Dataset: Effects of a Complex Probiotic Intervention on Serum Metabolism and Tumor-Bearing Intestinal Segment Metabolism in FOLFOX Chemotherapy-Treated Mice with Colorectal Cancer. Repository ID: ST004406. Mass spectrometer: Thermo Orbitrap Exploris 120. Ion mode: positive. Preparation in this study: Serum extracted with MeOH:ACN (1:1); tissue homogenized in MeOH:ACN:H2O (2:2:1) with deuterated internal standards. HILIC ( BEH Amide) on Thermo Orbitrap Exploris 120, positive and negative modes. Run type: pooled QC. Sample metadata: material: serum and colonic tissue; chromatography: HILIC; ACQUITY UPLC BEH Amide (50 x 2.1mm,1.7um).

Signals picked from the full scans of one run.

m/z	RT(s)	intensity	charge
394.228	67	9.2e4	-
324.059	67	1.9e6	1
308.085	67	9.5e5	-
416.301	67	6.3e5	1
829.619	67	5.0e5	1
554.325	67	4.3e5	1
127.098	67	4.2e5	-
409.199	67	4.2e5	1
162.066	67	3.7e5	-
510.356	67	3.6e5	-
827.607	67	2.4e5	-
847.607	67	2.1e5	1
204.086	67	1.8e5	-
530.325	67	1.7e5	-
543.383	67	1.5e5	-
331.205	67	1.5e5	-
174.957	67	1.4e5	-
745.592	67	7.2e4	-
243.098	68	4.1e5	-
165.066	68	1.8e5	-
231.088	68	1.6e5	-
132.066	68	1.3e5	-
89.035	68	1.2e5	-
379.223	68	9.0e4	-
363.217	69	1.3e6	1
112.050	69	9.3e5	-
335.222	69	6.6e5	1
267.059	69	5.8e5	-
203.081	69	4.2e5	-
96.922	69	3.0e5	-
498.325	69	2.6e5	-
339.134	69	1.5e5	-
114.893	69	1.1e5	-
120.056	69	9.6e4	-
777.591	69	1.7e6	1
257.113	69	1.5e6	1
129.066	69	1.2e6	-
210.134	69	1.0e6	-
89.962	69	2.6e5	-
343.263	69	2.5e5	-
150.076	69	2.2e5	-
80.948	69	1.9e5	-
496.340	69	1.6e5	-
313.078	69	1.1e5	-
827.702	69	1.0e5	-
333.206	69	9.5e4	-
185.071	69	9.3e4	-
98.919	69	8.8e4	-
245.077	70	1.6e6	1
733.997	70	1.4e6	-
718.022	70	5.8e5	-
743.096	70	4.7e5	-
290.002	70	2.8e5	-
366.082	70	2.6e5	-
714.029	70	2.6e5	-
368.078	70	2.1e5	-
262.103	70	2.0e5	-
91.966	70	2.0e5	-
288.005	70	1.8e5	-
199.970	70	1.8e5	-
218.139	70	1.4e5	-
299.089	70	1.4e5	-
506.325	70	1.2e5	-
732.000	71	1.2e6	-
730.003	71	7.0e5	-
737.991	71	6.6e5	-
741.099	71	6.1e5	-
358.980	71	5.2e5	-
716.025	71	4.9e5	-
343.006	71	4.6e5	-
720.019	71	4.5e5	-
737.104	71	3.3e5	-
722.017	71	2.8e5	-
197.973	71	2.0e5	-
728.005	71	1.6e5	-
722.534	71	1.6e5	-
207.071	71	1.1e5	-
84.081	71	4.2e5	-
356.982	71	2.7e5	-
496.421	71	2.0e5	-
563.524	71	1.9e5	-
484.436	71	1.6e5	-
725.529	71	1.3e5	-
90.073	71	1.3e5	-
79.230	72	1.8e6	-
79.008	72	1.5e6	-
79.452	72	1.4e6	-
360.977	72	4.3e5	-
196.067	72	1.9e5	-
205.075	72	1.8e5	-
564.522	72	1.8e5	-
156.984	72	1.7e5	-
556.442	72	1.4e5	-
452.395	72	1.3e5	-
499.057	73	2.3e6	-
289.041	73	1.3e6	-
735.994	73	1.2e6	-
232.043	73	8.4e5	-
664.058	73	3.9e5	-
1034.081	73	3.7e5	-
399.162	73	3.6e5	-
739.988	73	3.5e5	-
397.045	73	3.5e5	-
570.458	73	3.0e5	-
505.048	73	2.9e5	-
341.009	73	2.5e5	-
553.559	73	2.4e5	-
362.974	73	2.4e5	-
472.555	73	1.9e5	-
554.558	73	1.9e5	-
286.044	73	1.5e5	-
565.521	73	1.4e5	-
247.092	73	2.8e6	1
181.037	73	2.7e6	-
721.055	73	2.3e6	-
115.050	73	2.3e6	-
391.053	73	2.1e6	-
554.057	73	2.0e6	-
497.060	73	1.9e6	-
501.054	73	1.8e6	-
442.060	73	1.6e6	-
875.072	73	1.5e6	1
550.063	73	1.1e6	-
78.786	73	7.9e5	-
662.061	73	7.5e5	-
980.080	73	7.4e5	-
1191.095	73	5.9e5	-
603.065	73	5.7e5	-
447.051	73	5.6e5	-
979.082	73	5.4e5	-
739.102	73	5.2e5	-
229.082	73	5.0e5	-
234.040	73	3.8e5	-
183.035	73	2.9e5	-
977.085	73	2.6e5	-
714.981	73	2.3e5	-
715.130	73	2.0e5	-
97.028	73	2.0e5	-
364.552	73	1.9e5	-
78.564	73	1.8e5	-
98.096	73	1.7e5	-
291.999	73	1.6e5	-
416.556	73	1.5e5	-
1119.578	73	1.5e5	-
448.051	74	3.2e6	-
552.060	74	2.4e6	-
553.059	74	2.2e6	-
393.050	74	2.1e6	-
873.075	74	2.0e6	-
79.230	74	1.8e6	-
551.062	74	1.7e6	-
819.073	74	1.5e6	1
79.452	74	1.5e6	-
555.056	74	1.3e6	-
660.064	74	1.2e6	-
450.048	74	1.1e6	-
871.078	74	1.1e6	-
607.059	74	1.0e6	1
556.054	74	8.7e5	1
79.674	74	8.0e5	-
137.050	74	7.6e5	-
230.046	74	6.9e5	-
656.069	74	6.6e5	-
445.055	74	6.3e5	-
1113.588	74	6.1e5	1
1035.080	74	4.7e5	1
978.084	74	4.4e5	-
337.050	74	4.3e5	-
88.063	74	4.2e5	-
874.574	74	3.8e5	1
211.071	74	3.6e5	-
873.575	74	3.2e5	-
79.896	74	3.1e5	-
869.080	74	3.0e5	-
420.551	74	3.0e5	-
715.146	74	2.4e5	-
141.067	74	2.4e5	-
269.074	74	2.4e5	-
562.525	74	2.3e5	-
712.569	74	2.2e5	-
551.561	74	2.0e5	-
346.038	74	2.0e5	-
194.070	74	1.9e5	-
71.037	74	1.9e5	-
181.999	74	1.9e5	-
555.555	74	1.6e5	-
610.056	74	1.6e5	-
178.040	74	1.5e5	-
364.084	74	1.5e5	-
344.041	75	1.4e6	-
658.067	75	1.1e6	-
395.047	75	1.1e6	-
605.062	75	9.6e5	-
389.056	75	8.6e5	-
339.047	75	7.2e5	-
495.063	75	6.9e5	-
341.044	75	5.1e5	-
418.553	75	4.9e5	-
1033.082	75	4.6e5	-
1032.084	75	3.1e5	-
745.093	75	3.1e5	-
1110.592	75	2.4e5	-
311.548	75	2.4e5	-
291.038	75	2.0e5	-
1109.593	75	1.7e5	-
228.122	75	1.7e5	-
908.078	75	1.6e5	-
500.054	75	1.6e5	-
1039.074	75	1.5e5	-
482.324	75	1.5e5	-
747.091	75	1.4e5	-
157.076	75	1.4e5	-
1190.096	75	3.3e6	-
1198.085	75	3.3e6	1
115.063	75	2.2e6	-
1188.099	75	1.6e6	1
817.076	75	1.2e6	-
982.077	75	6.2e5	1
606.061	75	6.1e5	-
268.104	75	5.6e5	-
136.048	75	5.2e5	-
815.079	75	5.0e5	-
419.552	75	4.2e5	-
182.103	75	4.1e5	-
549.065	75	3.7e5	-
343.296	75	3.5e5	-
417.555	75	3.3e5	-
552.560	75	2.6e5	-
611.185	75	2.5e5	-
365.550	75	2.3e5	-
152.022	75	2.3e5	-
686.202	75	2.2e5	-
443.057	75	2.1e5	-
449.048	75	2.1e5	-
347.000	75	1.9e5	-
343.041	75	1.9e5	-
927.074	75	1.8e5	-
716.557	75	1.7e5	-
654.072	75	1.6e5	-
132.677	75	1.6e5	-
723.532	75	1.5e5	-
758.223	75	1.5e5	-
180.037	75	1.4e5	-
313.545	75	1.3e5	-
874.074	76	1.9e6	-
872.076	76	1.6e6	-
821.070	76	1.6e6	1
159.076	76	1.0e6	-
181.053	76	7.8e5	-
870.079	76	7.4e5	-
981.078	76	5.7e5	-
825.064	76	5.5e5	-
345.003	76	3.9e5	-
273.084	76	3.7e5	-
872.576	76	3.1e5	-
1031.087	76	2.9e5	-
452.045	76	2.8e5	-
159.028	76	2.6e5	-
392.051	76	2.6e5	-
713.149	76	2.6e5	-
105.090	76	2.6e5	-
421.549	76	2.0e5	-
1116.079	76	1.7e5	-
548.067	76	1.6e5	-
307.108	76	1.3e5	-
138.043	77	1.1e6	-
609.056	77	5.3e5	-
1111.590	77	3.7e5	-
1117.581	77	3.0e5	-
827.061	77	2.4e5	-
713.003	77	2.1e5	-
910.074	77	2.0e5	-
183.996	77	1.9e5	-
985.072	77	1.8e5	-
714.998	77	1.7e5	-
711.006	77	1.6e5	-
132.455	77	1.4e5	-
132.899	77	1.4e5	-
773.588	77	1.4e5	-
813.082	77	1.3e5	-
980.580	77	1.3e5	-
506.324	77	1.3e5	-
1186.103	77	4.9e5	-
312.547	77	2.4e5	-
714.567	77	2.3e5	-
366.549	77	2.1e5	-
371.167	77	2.0e5	-
722.053	77	1.5e5	-
536.166	77	1.4e5	-
87.512	77	8.9e4	-
999.079	78	2.0e5	-
711.570	78	1.6e5	-
601.070	78	1.5e5	-
473.554	78	1.4e5	-
880.064	78	1.4e5	-
472.342	78	1.4e5	-
90.073	78	1.2e5	-
868.083	78	1.1e5	-
112.050	79	7.1e5	-
1112.588	79	5.1e5	-
258.108	79	4.9e5	-
871.576	79	2.0e5	-
223.071	79	1.6e5	-
1038.077	79	1.4e5	-
149.071	79	1.4e5	-
79.452	79	1.2e6	-
454.389	79	5.3e5	1
259.092	79	3.5e5	-
984.073	79	3.1e5	-
456.405	79	2.0e5	-
997.084	79	2.0e5	-
981.411	79	1.8e5	-
1086.750	79	1.5e5	-
908.743	79	1.5e5	-
263.103	80	7.8e5	-
910.741	80	1.4e5	-
813.621	80	1.4e5	-
1116.082	80	1.3e5	-
926.077	81	1.7e5	-
158.060	81	1.2e5	-
143.081	81	1.5e5	-
759.222	81	9.5e4	-
133.121	81	7.9e4	-
1115.083	82	2.0e5	-
622.408	82	1.4e5	-
442.389	82	1.1e5	-
1069.750	83	1.8e5	-
996.415	83	1.2e5	-
471.557	83	1.5e5	-
473.553	83	1.4e5	-
730.734	83	9.9e4	-
1113.084	83	9.9e4	-
448.342	84	2.7e6	1
158.117	84	6.8e5	-
452.373	84	3.8e5	-
980.745	84	2.0e5	-
819.738	84	2.0e5	-
998.414	84	1.8e5	-
231.087	85	1.8e5	-
88.022	85	1.3e5	-
179.063	85	1.1e5	-
470.558	85	9.3e4	-
142.086	85	8.6e4	-
450.358	85	2.7e5	1
440.373	85	1.7e5	-
979.413	85	1.4e5	-
1086.087	86	1.6e5	-
426.387	86	1.3e5	-
820.639	86	1.1e5	-
165.066	86	8.3e4	-
775.575	86	2.2e6	1
828.607	86	1.9e5	-
170.970	86	1.6e5	-
1030.088	86	1.3e5	-
1116.084	86	1.3e5	-
927.076	86	1.2e5	-
453.377	86	1.2e5	-
981.578	86	1.1e5	-
1001.075	86	1.0e5	-
226.082	87	1.6e6	1
831.637	87	1.2e6	-
87.044	87	2.7e5	-
1114.086	87	1.8e5	-
1000.411	87	1.5e5	-
929.073	87	1.4e5	-
204.086	87	1.2e5	-
208.072	87	1.2e5	-
909.408	87	1.2e5	-
731.401	87	1.0e5	-
89.738	88	1.3e6	-
89.290	88	2.1e5	-
1088.083	88	1.6e5	-
999.743	88	1.4e5	-
594.376	88	1.4e5	-
838.683	88	1.2e5	-
438.379	88	1.1e5	-
840.702	88	1.1e5	-
1119.577	88	9.2e4	-
825.589	88	9.0e4	1
859.669	88	8.3e4	-
807.562	88	4.6e5	-
446.326	88	3.2e5	-
827.603	88	2.8e5	-
732.067	88	8.3e4	-
833.652	89	1.8e6	1
89.625	89	3.9e5	-
412.342	89	2.1e5	-
608.391	89	1.0e5	-
89.402	89	1.0e5	-
90.186	90	7.7e5	-
832.641	90	5.6e5	-
414.358	90	4.4e5	-
830.623	90	3.4e5	-
290.129	90	1.9e5	-
88.050	90	1.1e5	-
978.749	90	1.1e5	-
843.578	90	9.3e4	-
90.410	90	1.7e6	-
89.514	90	7.9e5	-
198.062	90	3.0e5	-
